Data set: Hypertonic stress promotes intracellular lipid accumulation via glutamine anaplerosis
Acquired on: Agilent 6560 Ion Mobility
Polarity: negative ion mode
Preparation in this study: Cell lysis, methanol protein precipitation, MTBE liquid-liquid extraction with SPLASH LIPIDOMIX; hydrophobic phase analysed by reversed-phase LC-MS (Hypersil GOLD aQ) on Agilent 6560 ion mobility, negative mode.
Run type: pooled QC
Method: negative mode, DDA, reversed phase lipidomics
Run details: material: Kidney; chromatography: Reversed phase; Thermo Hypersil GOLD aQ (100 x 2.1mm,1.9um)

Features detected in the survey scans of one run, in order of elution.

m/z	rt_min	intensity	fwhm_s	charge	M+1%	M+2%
407.0110	16.42	4.1e3	22	-	-	-
533.0269	16.42	3.9e3	41	-	-	-
435.0139	16.42	3.9e3	46	-	-	-
721.0431	16.42	3.6e3	34	-	-	-
531.0245	16.42	3.5e3	9	-	-	-
315.0012	16.43	4.1e3	10	-	-	-
623.0315	16.43	3.6e3	21	-	-	-
389.0062	16.45	3.7e3	9	-	-	-
637.0326	16.45	3.6e3	48	-	-	-
419.0109	16.46	3.8e3	9	-	-	-
324.9982	16.46	3.7e3	12	-	-	-
543.0220	16.46	3.6e3	7	-	-	-
653.0347	16.46	3.6e3	56	-	-	-
330.9989	16.47	4.7e3	15	-	-	-
433.0123	16.47	4.4e3	25	-	-	-
557.0219	16.47	3.6e3	10	-	-	-
445.0070	16.47	3.6e3	6	-	-	-
535.0232	16.47	3.5e3	19	-	-	-
509.0216	16.48	3.6e3	44	-	-	-
631.0245	16.48	3.6e3	18	-	-	-
812.6531	16.49	5.2e3	9	1	58	-
585.0273	16.49	4.6e3	13	-	-	-
579.0285	16.49	4.0e3	37	-	-	-
463.0163	16.49	3.9e3	31	-	-	-
469.0204	16.49	3.8e3	18	-	-	-
990.7867	16.51	6.3e3	27	1	69	-
875.8418	16.51	5.6e3	17	1	62	-
1244.9199	16.51	4.7e3	79	-	-	-
403.0124	16.51	4.0e3	18	-	-	-
313.0071	16.51	3.9e3	15	-	-	-
525.0240	16.51	3.8e3	64	-	-	-
607.0336	16.51	3.7e3	13	-	-	-
621.0322	16.51	3.6e3	14	-	-	-
722.6664	16.52	1.1e4	8	1	55	-
491.0156	16.52	4.2e3	20	-	-	-
363.0054	16.52	4.0e3	14	-	-	-
785.0492	16.52	3.7e3	43	-	-	-
845.6149	16.52	3.6e3	15	-	-	-
447.0189	16.52	3.5e3	24	-	-	-
1006.7819	16.53	5.6e3	10	1	71	-
369.0009	16.53	4.9e3	13	-	-	-
833.6116	16.53	4.3e3	59	-	-	-
1044.9351	16.53	4.3e3	105	-	-	-
264.9928	16.53	4.1e3	3	-	-	-
473.0124	16.53	3.9e3	5	-	-	-
561.0294	16.53	3.9e3	27	-	-	-
968.7682	16.53	3.6e3	9	1	83	-
345.0052	16.53	3.6e3	10	-	-	-
1037.7866	16.54	4.9e3	9	1	78	-
401.0071	16.54	4.7e3	18	-	-	-
391.0048	16.54	4.5e3	39	-	-	-
513.0219	16.54	4.2e3	34	-	-	-
415.0186	16.54	4.2e3	6	-	-	-
301.0058	16.54	4.1e3	14	-	-	-
833.0438	16.54	3.8e3	11	-	-	-
563.0274	16.54	3.5e3	11	-	-	-
1032.7982	16.56	5.5e3	10	1	72	-
633.0331	16.56	4.8e3	69	-	-	-
487.0179	16.56	4.1e3	8	-	-	-
321.0048	16.56	3.7e3	13	-	-	-
964.7734	16.57	1.1e4	11	1	69	-
341.0058	16.57	6.0e3	29	-	-	-
339.0073	16.57	5.6e3	51	-	-	-
323.0088	16.57	4.7e3	9	-	-	-
471.0149	16.57	4.2e3	21	-	-	-
531.0108	16.57	4.0e3	7	-	-	-
575.0301	16.57	3.9e3	52	-	-	-
242.9908	16.57	3.8e3	8	-	-	-
661.0360	16.57	3.8e3	33	-	-	-
1011.7710	16.57	3.8e3	5	-	-	-
685.0352	16.57	3.8e3	9	-	-	-
619.0306	16.57	3.7e3	23	-	-	-
609.0292	16.57	3.7e3	13	-	-	-
886.6964	16.57	3.5e3	24	-	-	-
449.0141	16.58	4.3e3	7	-	-	-
591.0301	16.58	4.1e3	28	-	-	-
379.0090	16.58	3.8e3	12	-	-	-
589.0315	16.58	3.6e3	22	-	-	-
291.0058	16.58	5.6e3	79	-	-	-
565.0283	16.58	3.9e3	19	-	-	-
607.0263	16.58	3.9e3	4	-	-	-
397.0118	16.58	3.6e3	28	-	-	-
655.0373	16.58	3.6e3	44	-	-	-
269.0014	16.59	5.1e3	81	-	-	-
505.0200	16.59	4.6e3	17	-	-	-
387.0089	16.59	3.5e3	5	-	-	-
889.0539	16.59	3.5e3	30	-	-	-
549.0161	16.60	4.2e3	4	-	-	-
371.0115	16.60	3.9e3	9	-	-	-
863.7062	16.60	3.9e3	18	-	-	-
493.0209	16.60	3.8e3	9	-	-	-
711.0389	16.60	3.8e3	87	-	-	-
729.0422	16.60	3.6e3	47	-	-	-
503.0226	16.60	3.6e3	10	-	-	-
775.0465	16.60	3.6e3	49	-	-	-
755.0456	16.60	3.5e3	11	-	-	-
1065.8099	16.61	5.6e3	10	1	69	-
569.0261	16.61	4.4e3	93	-	-	-
814.6686	16.61	4.0e3	6	-	-	-
301.0016	16.61	3.9e3	6	-	-	-
313.0074	16.63	4.0e3	9	-	-	-
365.0093	16.63	3.7e3	9	-	-	-
1004.7691	16.64	5.0e3	8	1	73	-
405.0162	16.64	4.5e3	7	-	-	-
583.0304	16.64	4.1e3	33	-	-	-
399.0088	16.64	4.0e3	9	-	-	-
304.9986	16.64	3.8e3	13	-	-	-
329.0032	16.64	3.6e3	14	-	-	-
523.0294	16.64	3.6e3	6	-	-	-
1013.7783	16.65	4.8e3	8	1	72	-
415.0128	16.65	4.3e3	20	-	-	-
555.0271	16.65	4.2e3	31	-	-	-
535.0246	16.65	4.0e3	12	-	-	-
473.0164	16.65	3.8e3	4	-	-	-
1695.4160	16.65	3.6e3	3	-	-	-
239.0591	16.66	7.2e3	6	-	-	-
319.0023	16.66	5.0e3	16	-	-	-
597.0215	16.66	4.0e3	10	-	-	-
353.0052	16.66	4.0e3	17	-	-	-
313.0782	16.66	3.7e3	5	-	-	-
831.0502	16.66	3.6e3	43	-	-	-
359.0056	16.67	4.2e3	6	-	-	-
563.0210	16.67	4.2e3	6	-	-	-
839.0511	16.67	3.8e3	66	-	-	-
689.0397	16.67	3.6e3	39	-	-	-
865.0544	16.67	3.6e3	6	-	-	-
966.7852	16.68	5.5e3	16	1	57	-
844.9470	16.68	5.0e3	70	-	-	-
515.0217	16.68	4.5e3	23	-	-	-
1194.9233	16.68	4.2e3	78	-	-	-
659.0345	16.68	4.1e3	32	-	-	-
683.0385	16.68	3.9e3	31	-	-	-
1016.8037	16.68	3.9e3	13	1	63	-
299.0010	16.68	3.8e3	4	-	-	-
283.0005	16.68	3.8e3	5	-	-	-
978.7547	16.68	3.6e3	3	1	68	-
913.0586	16.68	3.6e3	74	-	-	-
755.0432	16.68	3.5e3	24	-	-	-
439.0174	16.68	3.5e3	21	-	-	-
940.7697	16.70	1.1e4	12	1	58	-
519.0231	16.70	4.6e3	42	-	-	-
499.0201	16.70	4.2e3	48	-	-	-
611.0297	16.70	4.2e3	45	-	-	-
581.0208	16.70	4.1e3	24	-	-	-
807.0480	16.70	3.6e3	47	-	-	-
455.0146	16.71	4.9e3	45	-	-	-
497.0187	16.71	4.0e3	15	-	-	-
441.0122	16.71	3.9e3	14	-	-	-
559.0278	16.71	3.8e3	34	-	-	-
795.0466	16.71	3.8e3	44	-	-	-
867.0539	16.71	3.6e3	83	-	-	-
645.0247	16.71	3.5e3	21	-	-	-
723.0407	16.71	3.5e3	42	-	-	-
431.0048	16.72	4.6e3	14	-	-	-
469.0184	16.72	4.3e3	3	-	-	-
677.0340	16.72	4.2e3	28	-	-	-
433.0105	16.72	4.2e3	14	-	-	-
599.0286	16.72	3.9e3	48	-	-	-
739.0463	16.72	3.8e3	11	-	-	-
449.0174	16.72	3.8e3	9	-	-	-
791.0488	16.72	3.7e3	16	-	-	-
856.6778	16.72	3.6e3	7	-	-	-
511.0221	16.72	3.6e3	11	-	-	-
745.0417	16.72	3.5e3	26	-	-	-
1008.7989	16.73	1.0e4	10	1	69	33
323.0091	16.73	5.2e3	16	-	-	-
351.0071	16.73	5.0e3	42	-	-	-
383.0121	16.73	4.9e3	87	-	-	-
355.0129	16.73	4.7e3	85	-	-	-
483.0166	16.73	4.3e3	25	-	-	-
264.9912	16.73	4.3e3	16	-	-	-
815.0493	16.73	4.2e3	68	-	-	-
509.0220	16.73	4.1e3	16	-	-	-
296.9982	16.73	3.8e3	15	-	-	-
224.9977	16.73	3.8e3	42	-	-	-
457.0135	16.73	3.8e3	23	-	-	-
847.0524	16.73	3.7e3	72	-	-	-
505.0169	16.74	4.4e3	33	-	-	-
643.0341	16.74	4.2e3	62	-	-	-
337.0010	16.74	3.9e3	14	-	-	-
831.8156	16.75	7.4e3	11	1	64	-
619.6389	16.75	4.4e3	26	-	-	-
531.0208	16.75	4.0e3	14	-	-	-
507.0207	16.75	3.9e3	50	-	-	-
595.0245	16.75	3.9e3	18	-	-	-
298.9945	16.75	3.8e3	6	-	-	-
1095.8391	16.75	3.8e3	3	-	-	-
571.0294	16.75	3.6e3	29	-	-	-
407.0095	16.77	4.8e3	21	-	-	-
737.0426	16.77	3.9e3	68	-	-	-
695.0352	16.77	3.8e3	56	-	-	-
981.0631	16.77	3.5e3	39	-	-	-
259.0008	16.78	5.6e3	61	-	-	-
423.0096	16.78	4.9e3	73	-	-	-
369.0047	16.78	4.4e3	6	-	-	-
403.0116	16.78	4.0e3	18	-	-	-
254.9873	16.78	4.0e3	32	-	-	-
371.0129	16.78	4.0e3	5	-	-	-
387.0167	16.78	3.9e3	14	-	-	-
625.0333	16.78	3.9e3	29	-	-	-
389.0116	16.78	3.7e3	22	-	-	-
715.0400	16.78	3.6e3	30	-	-	-
511.0152	16.78	3.5e3	5	-	-	-
399.0092	16.80	4.4e3	10	-	-	-
363.0073	16.80	4.3e3	14	-	-	-
665.0382	16.80	4.2e3	32	-	-	-
419.0133	16.80	4.1e3	5	-	-	-
283.0012	16.80	4.1e3	14	-	-	-
329.0068	16.80	3.9e3	7	-	-	-
549.0241	16.80	3.8e3	37	-	-	-
885.0562	16.80	3.8e3	45	-	-	-
845.0511	16.80	3.7e3	47	-	-	-
443.0102	16.80	3.6e3	8	-	-	-
617.0294	16.80	3.6e3	13	-	-	-
308.9997	16.81	5.5e3	52	-	-	-
357.0038	16.81	5.2e3	68	-	-	-
226.9959	16.81	4.8e3	71	-	-	-
307.0034	16.81	4.6e3	35	-	-	-
401.0131	16.81	4.5e3	4	-	-	-
601.0310	16.81	4.4e3	69	-	-	-
395.0071	16.81	4.3e3	39	-	-	-
479.0202	16.81	4.0e3	74	-	-	-
429.0177	16.81	3.8e3	37	-	-	-
799.0491	16.81	3.8e3	42	-	-	-
421.0114	16.81	3.8e3	53	-	-	-
349.0073	16.81	3.7e3	35	-	-	-
453.0077	16.81	3.7e3	6	-	-	-
649.0377	16.81	3.5e3	6	-	-	-
757.0430	16.81	3.5e3	25	-	-	-
465.0173	16.81	4.8e3	84	-	-	-
445.0133	16.81	4.5e3	44	-	-	-
330.9938	16.81	4.4e3	11	-	-	-
325.1853	16.81	4.3e3	77	-	-	-
497.0246	16.81	4.2e3	12	-	-	-
589.0262	16.81	4.1e3	19	-	-	-
791.0391	16.81	3.7e3	8	-	-	-
539.0284	16.81	3.7e3	11	-	-	-
387.0103	16.81	3.5e3	5	-	-	-
655.0356	16.82	4.0e3	18	-	-	-
751.0439	16.82	3.9e3	53	-	-	-
747.0453	16.82	3.8e3	38	-	-	-
371.0082	16.82	3.8e3	59	-	-	-
367.0083	16.82	3.6e3	6	-	-	-
869.0552	16.82	3.5e3	45	-	-	-
1343.9002	16.83	4.8e3	15	-	-	-
204.9904	16.83	4.6e3	105	-	-	-
845.6128	16.83	4.3e3	77	-	-	-
623.0340	16.83	4.2e3	21	-	-	-
613.0280	16.83	3.9e3	35	-	-	-
647.0345	16.83	3.9e3	67	-	-	-
553.0258	16.83	3.8e3	32	-	-	-
579.0202	16.83	3.8e3	6	-	-	-
781.0478	16.83	3.6e3	49	-	-	-
319.0020	16.85	6.0e3	28	-	-	-
330.9979	16.85	5.4e3	17	-	-	-
1369.9157	16.85	5.0e3	21	1	84	-
611.0327	16.85	4.4e3	24	-	-	-
1294.9167	16.85	4.3e3	77	-	-	-
639.0360	16.85	3.9e3	58	-	-	-
633.6528	16.85	3.8e3	24	-	-	-
541.0283	16.85	3.8e3	31	-	-	-
765.0464	16.85	3.8e3	51	-	-	-
803.0513	16.85	3.7e3	33	-	-	-
511.0235	16.85	3.7e3	6	-	-	-
713.0405	16.85	3.6e3	42	-	-	-
321.0060	16.85	3.6e3	21	-	-	-
667.0309	16.85	3.5e3	13	-	-	-
447.0201	16.86	5.2e3	24	-	-	-
301.0043	16.86	4.0e3	21	-	-	-
577.0246	16.86	4.0e3	13	-	-	-
523.0127	16.86	3.8e3	6	-	-	-
637.0331	16.86	3.5e3	18	-	-	-
1344.9086	16.87	5.0e3	28	-	-	-
449.0159	16.87	4.7e3	36	-	-	-
451.0198	16.87	3.7e3	4	-	-	-
659.0337	16.87	3.6e3	11	-	-	-
254.9959	16.87	3.6e3	6	-	-	-
401.0098	16.89	5.4e3	46	-	-	-
547.0242	16.89	4.9e3	22	-	-	-
241.0086	16.89	3.7e3	40	-	-	-
933.0582	16.89	3.7e3	22	-	-	-
335.0084	16.89	3.6e3	3	-	-	-
1396.9337	16.89	5.0e3	27	-	-	-
437.0186	16.89	4.9e3	46	-	-	-
244.9850	16.89	4.8e3	10	-	-	-
413.0110	16.89	4.8e3	73	-	-	-
230.9871	16.89	4.5e3	32	-	-	-
242.9880	16.89	4.4e3	14	-	-	-
673.0392	16.89	3.9e3	47	-	-	-
701.0416	16.89	3.9e3	15	-	-	-
681.0318	16.89	3.8e3	30	-	-	-
231.0032	16.89	3.8e3	27	-	-	-
675.0385	16.89	3.7e3	55	-	-	-
779.0474	16.89	3.7e3	45	-	-	-
491.0180	16.89	3.5e3	8	-	-	-
194.9891	16.90	6.3e3	70	-	-	-
415.0147	16.90	4.8e3	26	-	-	-
381.0015	16.90	4.4e3	20	-	-	-
467.0166	16.90	4.1e3	14	-	-	-
475.0212	16.90	4.1e3	27	-	-	-
245.0022	16.90	4.1e3	10	-	-	-
513.0206	16.90	3.9e3	11	-	-	-
503.0234	16.90	3.7e3	18	-	-	-
705.0393	16.92	4.6e3	39	-	-	-
591.0302	16.92	4.3e3	137	-	-	-
165.0400	16.92	4.1e3	3	-	-	-
735.0427	16.92	3.8e3	58	-	-	-
495.0160	16.93	5.1e3	55	-	-	-
487.0181	16.93	4.5e3	67	-	-	-
276.9940	16.93	4.4e3	43	-	-	-
369.0086	16.93	4.2e3	10	-	-	-
499.0198	16.93	4.0e3	32	-	-	-
747.0438	16.93	3.9e3	42	-	-	-
311.1690	16.93	3.7e3	57	-	-	-
313.0785	16.93	3.6e3	6	-	-	-
405.0144	16.95	5.2e3	72	-	-	-
997.7939	16.95	4.7e3	8	1	65	-
239.0591	16.95	4.6e3	5	-	-	-
319.0053	16.95	4.4e3	9	-	-	-
693.0390	16.95	4.0e3	41	-	-	-
463.0181	16.95	3.9e3	5	-	-	-
567.0244	16.95	3.7e3	23	-	-	-
791.0457	16.95	3.7e3	27	-	-	-
475.0169	16.95	3.6e3	9	-	-	-
1023.8082	16.96	4.4e3	11	-	-	-
1039.8018	16.96	4.4e3	6	-	-	-
691.0372	16.96	4.0e3	34	-	-	-
483.0216	16.96	4.0e3	21	-	-	-
627.0318	16.96	4.0e3	58	-	-	-
821.0493	16.96	3.9e3	42	-	-	-
745.0353	16.96	3.7e3	8	-	-	-
669.0270	16.96	3.6e3	7	-	-	-
797.0489	16.96	3.6e3	63	-	-	-
645.0283	16.96	3.6e3	18	-	-	-
437.0225	16.97	4.7e3	4	-	-	-
242.9913	16.97	4.6e3	10	-	-	-
192.9904	16.97	4.4e3	74	-	-	-
333.0094	16.97	4.3e3	36	-	-	-
345.0047	16.97	4.1e3	12	-	-	-
427.0174	16.97	3.9e3	32	-	-	-
649.0365	16.97	3.8e3	31	-	-	-
715.0393	16.97	3.7e3	43	-	-	-
579.0287	16.98	4.6e3	51	-	-	-
641.0347	16.98	4.6e3	27	-	-	-
349.0054	16.98	4.5e3	12	-	-	-
469.0214	16.98	4.0e3	39	-	-	-
801.0483	16.98	3.9e3	119	-	-	-
301.0055	16.98	3.8e3	6	-	-	-
389.0117	16.98	3.7e3	3	-	-	-
731.0461	16.98	3.6e3	5	-	-	-
685.0397	16.98	3.5e3	15	-	-	-
521.0251	16.98	3.5e3	18	-	-	-
1395.9288	17.00	4.7e3	32	-	-	-
363.0070	17.00	4.6e3	18	-	-	-
519.0232	17.00	4.4e3	31	-	-	-
327.0047	17.00	4.1e3	11	-	-	-
727.0398	17.00	3.8e3	59	-	-	-
361.0060	17.00	3.6e3	11	-	-	-
455.0147	17.01	5.8e3	68	-	-	-
629.0320	17.01	4.1e3	80	-	-	-
485.0142	17.01	4.1e3	20	-	-	-
474.2856	17.01	3.9e3	65	-	-	-
283.0029	17.01	3.8e3	26	-	-	-
1144.9269	17.01	3.8e3	76	-	-	-
441.0090	17.01	3.7e3	7	-	-	-
1447.9621	17.02	1.0e4	15	1	88	-
589.0331	17.02	4.5e3	15	-	-	-
563.0263	17.02	4.3e3	26	-	-	-
501.0208	17.02	4.3e3	37	-	-	-
773.0454	17.02	4.0e3	130	-	-	-
657.0372	17.02	4.0e3	60	-	-	-
767.0451	17.02	3.9e3	92	-	-	-
343.0058	17.02	3.8e3	18	-	-	-
597.0297	17.02	3.8e3	22	-	-	-
891.0545	17.02	3.6e3	33	-	-	-
377.0082	17.02	3.6e3	3	-	-	-
619.0288	17.03	4.7e3	35	-	-	-
529.0304	17.03	4.5e3	5	-	-	-
453.0152	17.03	4.1e3	54	-	-	-
837.0510	17.03	4.0e3	77	-	-	-
709.0377	17.03	3.9e3	116	-	-	-
533.0222	17.03	3.8e3	17	-	-	-
445.0108	17.04	4.9e3	47	-	-	-
1473.9781	17.04	3.9e3	22	1	101	-
823.0507	17.04	3.8e3	32	-	-	-
385.0105	17.04	3.8e3	37	-	-	-
325.0019	17.04	3.8e3	28	-	-	-
535.0213	17.04	3.8e3	14	-	-	-
741.0408	17.04	3.7e3	20	-	-	-
659.0377	17.04	3.6e3	20	-	-	-
917.8884	17.04	3.6e3	17	-	-	-
507.0260	17.04	3.6e3	13	-	-	-
721.0432	17.04	3.5e3	20	-	-	-
515.0175	17.05	4.3e3	7	-	-	-
375.0059	17.05	4.2e3	14	-	-	-
545.0203	17.05	4.1e3	78	-	-	-
317.0048	17.05	4.0e3	21	-	-	-
835.0514	17.05	3.6e3	84	-	-	-
473.0167	17.05	3.6e3	5	-	-	-
992.8036	17.06	4.4e3	13	-	-	-
